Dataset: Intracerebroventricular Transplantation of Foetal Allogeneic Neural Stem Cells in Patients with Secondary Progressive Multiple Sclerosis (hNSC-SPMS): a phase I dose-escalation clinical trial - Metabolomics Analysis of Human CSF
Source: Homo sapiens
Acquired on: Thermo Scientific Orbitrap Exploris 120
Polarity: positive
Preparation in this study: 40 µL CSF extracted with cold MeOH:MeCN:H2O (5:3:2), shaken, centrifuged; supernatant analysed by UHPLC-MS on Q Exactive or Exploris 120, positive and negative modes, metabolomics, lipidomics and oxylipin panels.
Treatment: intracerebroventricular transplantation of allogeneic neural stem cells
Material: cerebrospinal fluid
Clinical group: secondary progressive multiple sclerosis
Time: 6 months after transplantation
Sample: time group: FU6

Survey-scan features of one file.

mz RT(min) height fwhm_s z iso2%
821.6511 2.12 4.9e4 1 - -
774.6012 2.12 4.7e4 4 - -
838.8388 2.12 4.6e4 6 - -
558.8569 2.12 4.0e4 2 - -
113.0711 2.13 5.2e5 1 - -
83.0605 2.13 4.1e5 1 - -
693.1174 2.13 3.7e5 5 1 46
813.6854 2.13 3.6e5 11 1 -
124.0871 2.13 3.2e5 2 - -
511.2304 2.13 3.1e5 1 - -
785.6537 2.13 2.7e5 10 1 29
760.5860 2.13 1.9e5 12 1 23
758.5701 2.13 1.5e5 12 1 -
139.9879 2.13 1.3e5 2 - -
151.1230 2.13 1.2e5 1 - -
183.9858 2.13 1.1e5 1 - -
703.5755 2.13 1.0e5 10 1 -
786.6019 2.13 9.2e4 8 - -
411.2718 2.13 8.3e4 3 - -
265.0529 2.13 7.3e4 1 - -
200.0004 2.13 6.9e4 1 - -
420.2899 2.13 5.7e4 13 - -
786.1838 2.13 5.7e4 8 - -
201.9910 2.13 5.6e4 2 - -
814.6326 2.13 5.2e4 2 - -
433.7993 2.13 5.1e4 10 - -
261.1308 2.13 4.4e4 8 - -
800.6727 2.13 4.4e4 12 - -
565.0695 2.13 4.1e4 3 - -
731.6070 2.13 3.8e4 11 - -
151.1117 2.13 4.0e5 1 - -
109.0650 2.13 2.2e5 1 - -
741.1958 2.13 1.2e5 19 1 -
214.0896 2.13 9.3e4 1 - -
429.0680 2.13 6.7e4 2 - -
199.1805 2.13 6.2e4 5 - -
336.3262 2.13 5.8e4 19 - -
146.0812 2.13 4.0e4 8 - -
375.2118 2.14 6.5e5 1 1 -
113.9638 2.14 3.8e5 8 - -
241.0742 2.14 2.7e5 1 - -
443.1993 2.14 2.4e5 1 - -
410.2596 2.14 1.9e5 2 - -
385.1673 2.14 1.6e5 1 - -
511.1869 2.14 1.3e5 1 - -
277.2161 2.14 1.2e5 1 - -
103.9555 2.14 1.1e5 3 - -
277.1789 2.14 7.5e4 2 - -
393.2977 2.14 7.2e4 5 - -
151.0754 2.14 5.8e4 1 - -
784.5858 2.14 4.1e4 11 - -
688.1619 2.14 3.3e5 2 1 38
304.2999 2.14 2.9e5 2 1 -
209.1536 2.14 2.3e5 1 - -
925.2709 2.14 9.8e4 3 - -
646.1877 2.14 9.5e4 3 - -
398.8423 2.14 8.8e4 5 - -
640.2315 2.14 8.0e4 2 1 -
258.2791 2.14 6.9e4 2 - -
708.1700 2.14 6.3e4 18 - -
404.3007 2.14 5.9e4 2 - -
283.1904 2.14 5.7e4 3 - -
68.9935 2.14 5.2e4 8 - -
267.1957 2.14 4.8e4 9 - -
538.1455 2.14 4.6e4 2 - -
305.1723 2.14 4.3e4 6 - -
536.1657 2.14 3.9e4 2 - -
321.0859 2.15 5.4e5 1 - -
432.2381 2.15 3.6e5 1 - -
192.1383 2.15 2.8e5 1 - -
453.1676 2.15 2.7e5 1 - -
215.1642 2.15 1.6e5 1 - -
930.2264 2.15 1.3e5 6 1 -
197.1536 2.15 1.0e5 1 - -
397.8344 2.15 9.4e4 3 - -
696.1150 2.15 8.1e4 5 - -
335.2193 2.15 4.5e4 8 - -
113.0711 2.15 3.5e5 1 - -
124.0871 2.15 2.4e5 1 - -
179.0927 2.15 1.2e5 2 - -
87.0918 2.15 8.9e4 3 - -
776.2329 2.16 7.5e5 3 1 50
409.2562 2.16 6.8e5 2 - -
485.1127 2.16 2.6e5 2 1 20
211.1305 2.16 9.3e4 1 - -
647.1844 2.16 7.9e4 4 1 -
181.1223 2.16 6.9e4 1 - -
243.1955 2.16 5.7e4 1 - -
263.1616 2.16 5.7e4 2 - -
99.0120 2.16 5.1e4 3 - -
125.0962 2.16 4.4e4 2 - -
804.2651 2.16 4.0e4 1 1 -
645.1871 2.16 2.1e5 5 - -
165.1386 2.16 1.8e5 2 - -
397.3326 2.16 1.4e5 3 - -
384.3249 2.16 1.1e5 3 - -
932.2272 2.16 5.5e4 7 - -
265.1772 2.16 5.2e4 1 - -
359.2405 2.16 5.2e4 1 - -
319.2245 2.16 4.1e4 6 - -
225.1485 2.16 7.3e5 1 - -
311.1854 2.16 5.5e5 1 - -
299.1829 2.16 3.7e5 8 1 -
929.2258 2.16 1.6e5 6 - -
406.3379 2.16 1.4e5 5 2 -
283.0304 2.16 6.7e4 2 - -
383.2589 2.16 4.7e4 6 - -
343.2857 2.16 3.9e4 3 - -
293.0876 2.16 3.8e4 1 - -
111.1170 2.17 7.5e5 1 - -
327.0082 2.17 4.9e5 1 - -
329.0052 2.17 4.9e5 1 - -
176.1070 2.17 4.0e5 1 - -
431.0681 2.17 2.5e5 2 1 20
398.3408 2.17 1.6e5 3 - -
393.3303 2.17 8.4e4 5 2 -
90.0084 2.17 7.9e4 3 - -
359.0286 2.17 7.5e4 3 - -
339.2142 2.17 6.3e4 3 - -
399.0209 2.17 5.0e4 1 - -
112.5279 2.17 4.8e4 13 - -
273.2424 2.17 3.8e4 3 - -
118.5278 2.17 1.4e5 4 - -
407.3462 2.17 1.4e5 3 2 -
99.0138 2.17 1.1e5 4 - -
183.9881 2.17 6.0e4 4 - -
787.1449 2.17 5.5e4 5 - -
239.2006 2.17 3.8e4 3 - -
209.1536 2.18 4.2e5 1 - -
449.0787 2.18 1.1e5 2 1 -
484.1160 2.18 1.0e5 1 - -
350.3418 2.18 6.8e4 4 - -
113.0711 2.18 4.0e5 1 - -
256.5823 2.18 1.4e5 1 - -
501.2967 2.18 1.1e5 2 - -
502.2799 2.18 5.9e4 2 - -
89.0084 2.18 4.8e4 7 - -
165.0757 2.19 6.6e5 1 - -
276.0956 2.19 5.0e5 1 2 -
446.2536 2.19 2.1e5 1 - -
277.0957 2.19 8.2e4 1 - -
356.0689 2.19 6.6e5 1 - -
357.0668 2.19 4.5e5 1 1 -
494.2536 2.19 3.7e5 1 - -
391.0915 2.19 2.9e5 1 - -
408.1178 2.19 2.8e5 1 - -
121.9663 2.19 2.6e5 5 - -
375.0771 2.19 2.0e5 1 - -
374.0794 2.19 2.0e5 2 - -
483.2490 2.19 2.0e5 2 - -
84.0445 2.19 1.5e5 2 - -
223.0088 2.19 1.4e5 1 - -
839.4192 2.19 1.3e5 1 - -
151.1118 2.19 1.3e5 1 - -
120.0878 2.19 1.3e5 1 - -
473.2648 2.19 1.0e5 2 - -
211.1692 2.19 9.4e4 2 - -
69.0446 2.19 7.1e4 4 - -
88.1122 2.19 6.7e4 3 - -
554.2729 2.19 5.9e4 2 - -
82.0527 2.19 5.2e4 2 - -
537.1183 2.19 5.0e4 1 - -
105.0425 2.19 3.9e4 5 - -
867.3716 2.20 4.5e5 2 1 16
145.9855 2.20 2.7e5 8 - -
641.1559 2.20 2.5e5 2 - -
515.1366 2.20 2.4e5 2 1 -
435.0554 2.20 2.4e5 2 - -
573.1685 2.20 2.3e5 2 - -
243.5221 2.20 2.1e5 1 - -
709.1478 2.20 2.1e5 5 1 -
785.1467 2.20 1.7e5 3 1 -
495.1521 2.20 1.4e5 2 - -
88.5092 2.20 1.3e5 4 - -
445.0106 2.20 1.2e5 2 - -
478.2197 2.20 9.9e4 1 - -
98.0137 2.20 9.3e4 5 - -
88.0758 2.20 9.2e4 4 - -
777.1316 2.20 8.0e4 1 - -
745.1544 2.20 6.5e4 3 - -
400.3380 2.20 5.8e4 5 - -
73.0464 2.20 4.2e4 2 - -
80.0495 2.20 3.2e5 4 - -
123.9645 2.20 1.7e5 5 - -
780.1915 2.20 1.3e5 2 - -
669.1563 2.20 1.2e5 4 1 31
924.2703 2.20 1.1e5 5 - -
90.0084 2.20 8.8e4 2 - -
79.0291 2.20 6.6e4 3 - -
100.1123 2.20 6.5e4 6 - -
285.2060 2.20 4.3e4 2 - -
128.1184 2.20 2.9e5 3 - -
101.0712 2.20 1.9e5 2 - -
172.1696 2.20 1.8e5 1 - -
704.1935 2.20 1.7e5 4 1 49
174.1277 2.20 1.3e5 9 - -
171.1379 2.20 1.1e5 1 - -
153.1134 2.20 1.0e5 4 - -
759.5733 2.20 4.2e4 2 - -
294.8656 2.20 4.0e4 3 - -
